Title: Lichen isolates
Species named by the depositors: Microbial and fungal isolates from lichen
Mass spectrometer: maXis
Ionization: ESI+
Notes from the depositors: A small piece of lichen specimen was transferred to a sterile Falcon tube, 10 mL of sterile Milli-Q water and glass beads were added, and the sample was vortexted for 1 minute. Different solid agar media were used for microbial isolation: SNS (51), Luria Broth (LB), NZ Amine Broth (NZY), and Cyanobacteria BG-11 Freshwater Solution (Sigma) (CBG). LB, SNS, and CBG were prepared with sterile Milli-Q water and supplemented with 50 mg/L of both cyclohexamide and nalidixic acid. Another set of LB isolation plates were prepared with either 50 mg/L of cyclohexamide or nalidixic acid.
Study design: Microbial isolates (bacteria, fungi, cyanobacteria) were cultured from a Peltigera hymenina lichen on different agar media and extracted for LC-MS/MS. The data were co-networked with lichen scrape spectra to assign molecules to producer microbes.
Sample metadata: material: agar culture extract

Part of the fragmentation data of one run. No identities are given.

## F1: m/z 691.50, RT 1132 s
691.49,999
691.60,61
422.89,51
336.92,47
337.92,47
443.69,46
669.93,46
337.15,45
347.01,45
217.11,43

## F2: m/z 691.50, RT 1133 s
691.50,999
226.95,68
362.93,63
217.11,54
352.89,41
691.66,41
563.06,39
554.94,36
224.92,35
52.62,34

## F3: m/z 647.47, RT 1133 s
647.47,999
447.91,221
217.11,161
226.95,151
379.93,149
582.39,125
156.14,113
613.17,109
441.31,107
598.94,103

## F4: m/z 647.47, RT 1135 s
647.47,999
226.95,73
123.07,41
261.14,41
378.91,40
120.45,39
544.63,37
231.09,36
338.12,35
645.47,35

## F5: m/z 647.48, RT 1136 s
647.47,999
226.95,66
63.11,34
217.12,34
65.55,33
613.41,32
362.94,32
620.47,30
164.08,28
337.14,28

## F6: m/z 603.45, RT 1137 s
603.44,999
226.95,221
401.95,103
173.08,86
439.87,70
437.18,66
490.82,63
376.24,62
436.97,61
317.77,59

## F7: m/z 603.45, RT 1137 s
603.44,999
469.94,94
601.48,88
309.20,58
510.36,53
601.53,52
140.97,47
566.88,47
197.23,45
477.64,43

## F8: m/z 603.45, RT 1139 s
603.45,999
401.94,44
226.95,39
430.92,31
265.96,29
158.96,27
362.94,27
601.53,26
362.91,23
196.10,21

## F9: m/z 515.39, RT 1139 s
515.39,999
226.95,153
243.66,110
242.92,104
189.13,100
265.96,99
493.76,99
107.97,97
130.11,93
236.71,91

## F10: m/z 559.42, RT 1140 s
559.42,999
559.52,89
557.34,41
552.67,31
528.63,30
236.54,29
76.92,28
265.98,27
459.52,27
216.92,27

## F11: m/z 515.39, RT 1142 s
515.39,999
226.95,87
515.54,61
513.67,49
265.91,47
248.44,45
384.43,44
451.60,44
452.25,41
318.81,40

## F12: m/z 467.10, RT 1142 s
467.10,999
265.96,205
467.39,182
467.28,124
465.26,96
163.31,91
317.20,86
377.35,84
302.92,82
400.33,82

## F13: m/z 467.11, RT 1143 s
467.10,999
265.96,80
467.29,78
302.92,64
408.80,60
466.82,60
264.38,57
270.17,55
465.35,55
458.93,53

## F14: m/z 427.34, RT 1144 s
427.34,999
226.95,173
385.24,62
157.89,46
386.25,46
287.01,44
207.08,42
319.50,41
47.35,39
125.12,38

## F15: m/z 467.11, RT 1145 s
467.10,999
465.44,75
427.29,55
430.50,53
397.48,51
449.35,46
130.00,41
158.96,40
209.24,40
188.05,38

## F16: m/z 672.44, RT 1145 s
672.44,999
226.95,279
401.94,220
537.91,126
375.73,125
672.60,112
298.67,108
668.62,106
669.62,106
669.46,101

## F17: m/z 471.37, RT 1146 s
471.37,999
469.10,121
468.10,52
471.10,31
265.96,22
469.33,20
226.95,14
471.29,13
469.39,10
469.79,10

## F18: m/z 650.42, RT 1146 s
650.41,999
226.95,223
647.43,208
648.45,200
173.08,184
430.93,136
344.26,128
265.96,110
339.29,106
261.64,93

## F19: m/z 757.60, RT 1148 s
339.29,999
340.29,292
441.30,237
226.95,128
755.51,112
50.91,104
442.30,93
243.93,90
158.96,87
401.95,85

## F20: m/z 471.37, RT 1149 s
471.37,999
469.10,213
468.10,92
469.33,53
129.99,38
265.96,35
471.10,34
381.11,28
467.28,28
267.96,26

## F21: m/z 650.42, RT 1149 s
650.42,999
648.44,151
647.42,136
647.46,105
158.97,89
265.96,89
609.00,85
315.20,68
226.95,62
129.99,60

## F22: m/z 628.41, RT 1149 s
628.41,999
625.62,268
591.86,177
311.29,119
625.51,102
589.03,96
598.41,96
226.95,92
618.84,92
625.03,87

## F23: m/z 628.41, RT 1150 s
628.41,999
226.95,101
200.95,71
626.41,69
197.98,66
311.30,66
273.69,63
525.33,63
617.39,63
117.09,62

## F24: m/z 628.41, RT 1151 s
628.41,999
226.96,94
626.41,88
219.13,74
628.74,67
592.37,63
624.62,60
133.15,59
112.23,57
270.98,56

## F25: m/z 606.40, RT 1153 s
606.39,999
603.41,207
226.95,146
604.41,96
173.08,92
604.71,65
601.35,64
299.08,61
430.92,60
599.46,58

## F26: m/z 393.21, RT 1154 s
393.21,999
230.94,92
231.66,78
295.25,77
150.41,74
391.23,74
288.01,72
288.78,70
116.27,69
212.04,67

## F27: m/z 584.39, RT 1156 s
584.38,999
362.92,95
447.90,88
226.95,73
463.27,72
90.97,57
278.10,56
287.69,54
325.23,51
217.10,50

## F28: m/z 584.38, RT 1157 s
584.38,999
226.95,60
581.90,57
447.91,42
362.91,41
582.41,41
581.32,40
569.34,35
584.56,34
50.23,31

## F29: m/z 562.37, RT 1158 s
562.37,999
559.52,242
226.95,161
430.91,151
560.38,142
560.53,117
351.15,69
560.42,68
559.90,62
238.27,61

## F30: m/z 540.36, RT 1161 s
540.35,999
441.30,405
265.96,211
442.29,155
302.92,146
406.96,138
539.97,108
538.35,102
491.86,100
470.31,96

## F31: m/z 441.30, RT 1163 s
441.30,999
421.35,46
371.16,43
304.97,34
422.38,34
209.52,32
362.53,31
335.26,31
372.14,31
306.60,30

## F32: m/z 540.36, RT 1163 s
540.35,999
441.30,75
537.88,70
538.38,66
265.96,64
538.24,53
332.23,51
540.50,49
226.95,49
294.95,48

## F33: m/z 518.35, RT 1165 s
518.34,999
516.36,92
515.35,59
158.97,50
226.95,47
381.29,38
361.81,31
379.90,31
498.05,30
515.40,29

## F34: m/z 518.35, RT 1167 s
518.34,999
515.36,41
516.36,32
515.87,27
516.41,19
507.34,19
518.72,18
518.21,17
318.60,17
359.28,17

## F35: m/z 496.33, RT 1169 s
496.33,999
226.95,415
158.96,162
362.92,159
455.30,145
294.94,88
109.22,79
295.02,77
493.65,75
204.78,70

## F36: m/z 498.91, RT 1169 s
496.33,999
496.83,769
226.95,664
497.33,295
362.92,222
496.38,190
158.96,144
430.91,126
54.73,113
294.95,98

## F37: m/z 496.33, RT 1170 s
496.33,999
226.95,194
158.96,188
362.93,131
430.91,90
496.40,77
496.69,57
486.84,48
437.40,46
177.79,42

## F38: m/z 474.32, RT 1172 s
474.32,999
471.33,155
319.30,90
474.58,90
415.07,85
242.76,82
178.03,80
407.12,77
200.95,75
49.68,73

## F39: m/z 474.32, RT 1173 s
474.31,999
471.33,73
226.95,66
463.32,43
386.92,41
109.10,37
474.71,37
129.15,33
459.45,33
429.23,32

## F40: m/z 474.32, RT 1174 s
474.32,999
405.13,25
419.35,25
471.31,24
474.20,24
472.34,23
156.87,21
333.29,21
355.76,21
467.38,20

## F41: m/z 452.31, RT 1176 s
452.30,999
173.07,86
221.12,81
197.11,80
275.11,80
452.20,80
329.17,78
158.96,77
181.94,74
382.30,72

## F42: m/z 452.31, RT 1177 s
452.30,999
385.18,98
239.14,90
296.30,90
452.43,88
381.30,86
208.15,85
217.11,85
396.34,85
415.17,85

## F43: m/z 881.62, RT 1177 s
881.62,999
217.10,421
226.95,342
218.11,181
441.31,135
566.88,127
431.92,115
878.59,87
606.91,86
761.94,86

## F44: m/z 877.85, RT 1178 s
217.10,999
226.95,500
158.96,397
265.96,397
362.92,393
534.25,305
129.99,236
285.34,221
114.48,210
461.42,210

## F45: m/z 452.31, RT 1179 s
452.30,999
330.20,72
141.97,62
329.15,61
173.07,56
315.14,56
386.24,55
452.43,55
404.19,53
393.22,52

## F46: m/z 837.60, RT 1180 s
837.59,999
226.95,626
702.86,263
566.89,245
173.08,228
430.91,191
567.87,118
498.90,115
837.72,113
362.93,110

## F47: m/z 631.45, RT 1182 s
631.43,999
226.95,634
430.91,590
362.93,517
158.96,281
498.91,241
563.46,166
564.45,153
566.89,144
499.94,128

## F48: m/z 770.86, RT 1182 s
226.95,999
430.91,489
566.90,431
498.90,359
158.96,252
362.92,200
430.95,115
634.88,109
770.87,101
767.53,90

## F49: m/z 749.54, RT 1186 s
749.53,999
226.95,342
430.92,173
243.94,128
462.37,114
265.96,112
694.84,110
545.21,106
337.14,104
707.47,96

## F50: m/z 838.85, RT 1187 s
226.95,999
566.89,334
702.86,247
430.91,245
634.87,239
173.08,216
158.96,208
341.25,156
243.94,142
770.84,140

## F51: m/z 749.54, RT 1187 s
749.54,999
477.21,143
341.24,78
226.95,74
130.44,72
150.42,70
263.12,65
520.36,65
621.52,63
648.85,63

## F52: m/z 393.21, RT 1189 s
393.21,999
306.17,100
382.82,91
391.36,86
300.00,82
141.35,80
243.93,77
390.31,76
391.25,76
323.47,72

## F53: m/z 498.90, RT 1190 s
226.95,999
362.92,175
455.31,153
158.96,128
497.30,84
430.92,81
496.82,72
496.33,65
456.31,63
49.87,51

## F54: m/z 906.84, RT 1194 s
226.95,999
702.86,325
362.93,306
430.92,287
158.96,269
498.91,250
634.86,250
566.89,229
469.34,160
471.29,148

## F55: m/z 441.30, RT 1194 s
441.30,999
371.16,120
420.09,109
216.73,103
438.77,99
264.17,90
291.61,90
421.26,86
421.35,84
343.04,79

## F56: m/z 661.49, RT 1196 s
661.49,999
226.95,139
158.96,128
323.93,113
410.61,111
480.01,103
661.56,101
265.96,98
158.94,96
184.99,90

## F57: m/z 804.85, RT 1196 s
226.95,999
362.92,339
430.91,246
158.96,215
566.90,184
770.87,163
265.96,124
102.79,122
499.90,114
741.88,109

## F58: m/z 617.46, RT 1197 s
617.46,999
226.95,419
138.21,122
469.28,110
99.61,104
159.97,102
614.91,100
174.08,92
129.99,88
470.94,88

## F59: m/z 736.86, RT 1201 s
226.95,999
430.91,295
362.93,283
158.97,206
566.90,175
634.88,121
635.87,114
537.94,106
167.79,99
294.94,97

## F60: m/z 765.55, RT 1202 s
226.95,999
362.93,421
430.91,413
765.55,216
498.90,193
702.85,170
158.96,163
227.95,159
509.32,142
566.89,140

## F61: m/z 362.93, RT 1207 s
226.95,999
158.96,582
227.95,98
90.98,87
139.55,83
343.27,74
189.96,57
83.28,55
363.29,54
363.32,52

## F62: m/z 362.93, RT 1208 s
226.95,999
158.96,559
361.14,114
306.43,99
140.88,96
361.33,86
319.04,80
57.52,77
173.09,77
343.24,76

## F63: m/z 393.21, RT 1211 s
393.21,999
350.89,128
391.27,91
382.77,88
317.37,86
354.85,83
235.14,80
214.91,78
370.10,70
141.68,69

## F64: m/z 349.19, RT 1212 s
349.18,999
214.92,103
250.94,97
249.07,77
75.01,75
232.93,75
92.48,67
303.05,67
273.95,61
277.38,59

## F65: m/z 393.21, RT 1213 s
393.21,999
214.92,176
373.86,144
332.90,138
275.96,132
240.93,123
336.56,123
325.22,119
391.34,119
156.88,115
